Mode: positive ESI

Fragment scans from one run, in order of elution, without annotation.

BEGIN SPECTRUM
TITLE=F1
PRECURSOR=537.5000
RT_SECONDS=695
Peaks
95.0877 56
328.9054 135
330.9003 92
368.9212 110
370.9213 60
400.1234 265
413.9998 57
454.0249 1000
455.0267 154
456.0226 593
457.0277 88
496.0366 254
497.0414 81
498.0365 195
END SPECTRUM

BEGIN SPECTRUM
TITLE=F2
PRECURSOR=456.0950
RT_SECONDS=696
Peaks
81.0730 45
115.1161 76
116.0549 77
157.0728 58
167.0963 44
168.0858 48
204.0846 177
262.8934 48
265.0965 57
305.0922 65
416.3045 65
437.3641 48
439.0756 89
456.1003 1000
END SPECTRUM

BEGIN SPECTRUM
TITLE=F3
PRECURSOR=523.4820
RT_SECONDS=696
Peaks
81.0745 165
84.0498 333
85.1082 115
86.1001 1000
95.0894 355
96.0896 127
109.1046 137
121.1062 139
130.0545 130
199.1865 417
201.1327 155
289.0922 116
342.2161 120
482.0493 304
END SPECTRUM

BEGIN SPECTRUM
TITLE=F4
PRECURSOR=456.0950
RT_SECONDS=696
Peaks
96.0464 41
111.0525 30
120.9804 32
133.1039 77
161.1409 49
167.1422 34
191.1658 51
212.0155 33
216.1068 39
228.1904 39
241.1364 35
271.0853 107
342.0050 37
456.0986 1000
END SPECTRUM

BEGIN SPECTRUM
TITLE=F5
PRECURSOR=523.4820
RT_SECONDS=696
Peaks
81.0724 160
84.0493 176
86.0999 1000
95.0899 354
97.0671 96
102.0608 109
109.1022 98
154.1631 149
199.1881 252
201.1308 207
227.1869 110
229.1267 116
353.9520 110
482.0441 266
END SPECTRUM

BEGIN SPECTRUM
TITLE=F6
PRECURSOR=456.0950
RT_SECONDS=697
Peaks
95.0932 49
97.0680 49
116.0617 43
169.1316 51
172.1043 46
191.1134 96
196.1241 70
289.1046 73
374.1674 51
376.0766 136
390.9353 68
418.8445 79
428.1060 71
456.0938 1000
END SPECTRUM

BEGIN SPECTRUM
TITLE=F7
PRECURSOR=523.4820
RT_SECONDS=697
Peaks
81.0753 283
83.0923 192
84.0469 370
86.1010 1000
93.0733 385
95.0892 790
109.1034 278
154.1633 174
183.1203 189
199.1875 486
201.1330 231
227.1838 197
267.2461 174
482.0436 365
END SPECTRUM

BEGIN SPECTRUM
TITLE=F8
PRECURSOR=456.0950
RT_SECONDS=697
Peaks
93.0788 46
113.0662 107
149.1367 92
204.1912 49
234.0546 53
252.1946 54
353.8935 56
374.0763 54
396.6929 53
411.3081 49
416.0606 48
420.8226 56
447.4073 104
456.0929 1000
END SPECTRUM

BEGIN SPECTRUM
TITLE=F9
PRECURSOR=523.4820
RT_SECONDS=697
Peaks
71.0895 122
81.0745 222
84.0480 317
86.1010 1000
95.0896 323
109.1055 127
123.1225 175
154.1669 155
183.1157 114
199.1840 347
201.1304 298
227.1803 165
251.1615 133
482.0464 215
END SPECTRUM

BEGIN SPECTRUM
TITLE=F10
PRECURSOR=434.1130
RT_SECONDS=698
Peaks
141.9832 117
224.9672 65
248.9690 53
266.9798 146
292.9809 90
305.9922 70
307.0002 63
320.0063 42
350.0898 165
374.0903 145
376.0720 177
392.1015 1000
393.1047 215
394.0989 139
END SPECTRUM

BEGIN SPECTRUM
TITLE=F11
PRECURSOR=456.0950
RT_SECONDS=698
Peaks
91.0588 52
102.0932 26
104.1101 41
171.0182 28
204.0855 59
211.0077 104
307.9135 45
345.1710 74
345.1929 27
346.1827 28
391.4012 31
401.2384 30
413.0782 48
456.0956 1000
END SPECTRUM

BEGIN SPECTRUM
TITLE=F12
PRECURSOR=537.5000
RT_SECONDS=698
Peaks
95.0910 53
328.9050 143
330.9006 66
368.9219 121
400.1238 299
401.1284 47
412.0142 56
454.0251 1000
455.0267 181
456.0231 616
496.0362 337
497.0409 58
498.0373 169
499.0374 45
END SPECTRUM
